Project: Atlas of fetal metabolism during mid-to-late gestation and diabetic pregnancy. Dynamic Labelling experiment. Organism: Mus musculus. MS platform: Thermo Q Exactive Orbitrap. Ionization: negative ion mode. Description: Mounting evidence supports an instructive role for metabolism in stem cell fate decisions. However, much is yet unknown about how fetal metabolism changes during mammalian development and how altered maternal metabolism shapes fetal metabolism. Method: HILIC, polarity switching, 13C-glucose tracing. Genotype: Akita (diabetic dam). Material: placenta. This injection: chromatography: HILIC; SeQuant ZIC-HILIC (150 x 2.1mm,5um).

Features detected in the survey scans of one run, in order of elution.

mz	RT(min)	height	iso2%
434.8528	22.99	5.4e4	-
162.9511	22.99	3.6e4	-
271.2268	22.99	3.4e4	-
351.8880	22.99	3.3e4	-
417.8599	22.99	3.1e4	-
118.0031	22.99	2.9e4	-
331.8919	22.99	2.6e4	-
253.2160	22.99	2.3e4	-
292.1905	23.04	1.9e5	-
77.9680	23.04	1.8e5	-
176.9401	23.04	1.8e5	-
109.9404	23.04	1.6e5	-
96.9832	23.04	1.5e5	-
226.1798	23.04	1.5e5	-
220.1453	23.04	1.5e5	-
221.1533	23.04	1.5e5	-
78.9653	23.04	1.3e5	-
156.9533	23.04	1.3e5	-
139.9365	23.04	1.1e5	-
381.2011	23.04	1.1e5	-
290.0279	23.04	1.0e5	-
272.0174	23.04	8.5e4	-
207.1376	23.04	8.1e4	-
260.1280	23.04	7.9e4	-
98.9504	23.04	7.5e4	-
111.9358	23.04	6.7e4	-
186.1119	23.04	6.2e4	-
216.9328	23.04	5.6e4	-
368.8821	23.04	4.4e4	-
250.0354	23.04	4.1e4	-
306.9710	23.04	4.0e4	-
540.8167	23.04	3.4e4	-
126.9033	23.04	3.3e4	-
474.8455	23.04	3.1e4	-
167.0521	23.04	2.8e4	-
308.9714	23.04	2.7e4	-
141.9360	23.04	2.5e4	-
114.9346	23.10	1.6e5	-
235.1800	23.10	1.6e5	-
331.2659	23.10	1.3e5	-
134.9839	23.10	9.9e4	-
133.0642	23.10	9.9e4	-
116.9328	23.10	6.7e4	-
108.0202	23.10	3.8e4	-
160.9632	23.10	1.3e4	-
266.9279	23.15	9.7e4	-
240.9484	23.15	6.3e4	-
306.9202	23.15	5.8e4	-
163.0385	23.15	2.0e4	-
163.1111	23.21	9.2e4	-
183.0798	23.21	2.7e4	-
332.8993	23.21	2.7e4	-
478.8554	23.21	2.5e4	-
412.8840	23.21	1.4e4	-
162.9513	23.27	2.3e4	-
228.9423	23.27	2.3e4	-
346.9124	23.27	1.4e4	-
166.0468	23.33	1.7e4	-
162.9528	23.33	1.6e4	-
108.0439	23.33	1.1e4	-
133.9900	23.44	1.5e4	-
166.0163	23.44	1.4e4	-
255.9414	23.44	1.1e4	-
109.9843	23.44	1.1e4	-
346.0540	23.44	1.1e4	-
789.3994	23.44	1.0e4	-
215.0911	23.50	1.2e4	-
185.9698	23.50	1.1e4	-
141.0541	23.50	8.9e3	-
229.0703	23.50	8.6e3	-
178.9324	23.50	8.4e3	-
187.0597	23.55	1.6e4	-
180.0320	23.67	8.3e4	-
120.9948	23.67	5.2e4	-
152.0370	23.67	4.3e4	-
983.6673	23.67	1.4e4	-
386.8788	23.67	1.2e4	-
210.1120	23.67	1.2e4	-
355.8712	23.67	9.7e3	-
172.9621	23.67	8.7e3	-
362.8895	23.67	8.4e3	-
173.0808	23.73	8.6e3	-
405.0284	23.84	1.5e4	-
138.9423	23.84	1.0e4	-
587.7946	23.90	1.4e4	-
111.0548	23.90	6.7e3	-
403.0281	23.95	1.8e4	-
281.1494	23.95	8.9e3	-
315.0534	23.95	7.4e3	-
313.1633	23.95	7.3e3	-
305.9181	23.95	7.0e3	-
223.1073	24.02	1.0e4	-
181.0854	24.02	7.5e3	-
437.8557	24.02	7.1e3	-
91.6373	24.07	9.8e3	-
108.0439	24.07	8.0e3	-
215.1638	24.07	8.0e3	-
838.0524	24.13	1.2e4	-
508.8338	24.13	1.1e4	-
257.2382	24.13	9.2e3	-
151.0747	24.13	7.4e3	-
94.9821	24.19	1.6e4	-
330.1696	24.19	1.2e4	-
466.9657	24.19	1.0e4	-
668.7616	24.19	8.6e3	-
772.7401	24.19	8.3e3	-
325.1546	24.19	7.6e3	-
71.0123	24.25	8.2e3	-
142.9223	24.31	9.8e3	-
198.9527	24.31	9.7e3	-
187.1323	24.31	8.4e3	-
228.9213	24.36	1.7e4	-
122.0344	24.36	1.3e4	-
155.0891	24.36	1.2e4	-
137.0227	24.36	1.1e4	-
162.0656	24.36	8.4e3	-
243.0860	24.36	8.4e3	-
473.2802	24.36	6.9e3	-
248.9720	24.42	1.1e4	-
261.1119	24.42	8.6e3	-
122.0312	24.42	8.5e3	-
132.9277	24.42	8.0e3	-
129.9986	24.48	7.2e3	-
327.1788	24.53	8.6e3	-
197.0805	24.53	8.5e3	-
146.0707	24.53	8.4e3	-
241.0706	24.59	1.1e4	-
193.0490	24.59	1.0e4	-
337.3292	24.59	7.2e3	-
224.0914	24.65	9.1e3	-
72.0076	24.65	8.8e3	-
262.1437	24.77	1.1e4	-
105.0541	24.77	1.0e4	-
421.0174	24.77	9.1e3	-
852.7070	24.77	8.8e3	-
88.0469	24.77	8.1e3	-
138.9423	24.77	7.3e3	-
825.2234	24.83	1.1e4	-
325.1544	24.83	9.0e3	-
628.7679	24.83	8.2e3	-
146.0343	24.83	8.1e3	-
228.9420	24.88	2.0e4	-
138.0542	24.88	6.9e3	-
188.9285	24.94	1.4e4	-
141.0540	24.94	1.1e4	-
139.0747	24.94	7.7e3	-
341.1775	25.00	8.5e3	-
173.1167	25.06	1.2e4	-
735.8649	25.06	1.1e4	-
155.0333	25.06	1.0e4	-
673.7624	25.06	9.5e3	-
103.0385	25.17	9.2e3	-
259.1052	25.23	1.1e4	-
264.1594	25.23	1.0e4	-
548.8262	25.23	8.2e3	-
115.0497	25.23	7.6e3	-
159.1010	25.29	1.2e4	-
298.1549	25.29	1.1e4	-
241.0709	25.29	9.5e3	-
878.7039	25.34	1.2e4	-
281.1493	25.34	9.2e3	-
234.1566	25.34	9.1e3	-
122.0231	25.34	7.1e3	-
162.9514	25.40	2.3e4	-
125.0956	25.46	1.3e4	-
223.1074	25.46	1.1e4	-
183.1375	25.46	7.5e3	-
461.1578	25.51	1.1e4	-
158.9869	25.51	8.7e3	-
172.1408	25.58	1.1e4	-
100.0388	25.58	1.0e4	-
468.8529	25.63	1.0e4	-
162.9676	25.63	8.1e3	-
498.8512	25.75	8.2e3	-
98.9504	25.75	7.6e3	-
185.9698	25.80	1.2e4	-
137.0227	25.80	9.6e3	-
159.1010	25.80	7.7e3	-
162.9514	25.86	2.5e4	-
739.7559	25.86	1.2e4	-
184.1076	25.86	1.0e4	-
228.9420	25.92	2.8e4	-
136.9898	25.92	1.2e4	-
213.1481	25.92	1.2e4	-
140.9706	25.92	1.1e4	-
466.9655	25.92	7.6e3	-
91.6373	25.98	1.3e4	-
548.8260	25.98	1.2e4	-
381.0249	25.98	1.1e4	-
801.8361	25.98	8.2e3	-
654.7869	26.04	1.4e4	-
878.2045	26.04	1.4e4	-
241.0707	26.04	1.2e4	-
248.9720	26.04	1.1e4	-
188.9287	26.09	2.0e4	-
129.0177	26.09	1.1e4	-
228.9422	26.15	2.7e4	-
400.8935	26.15	1.3e4	-
259.1052	26.21	1.1e4	-
860.3762	26.21	1.0e4	-
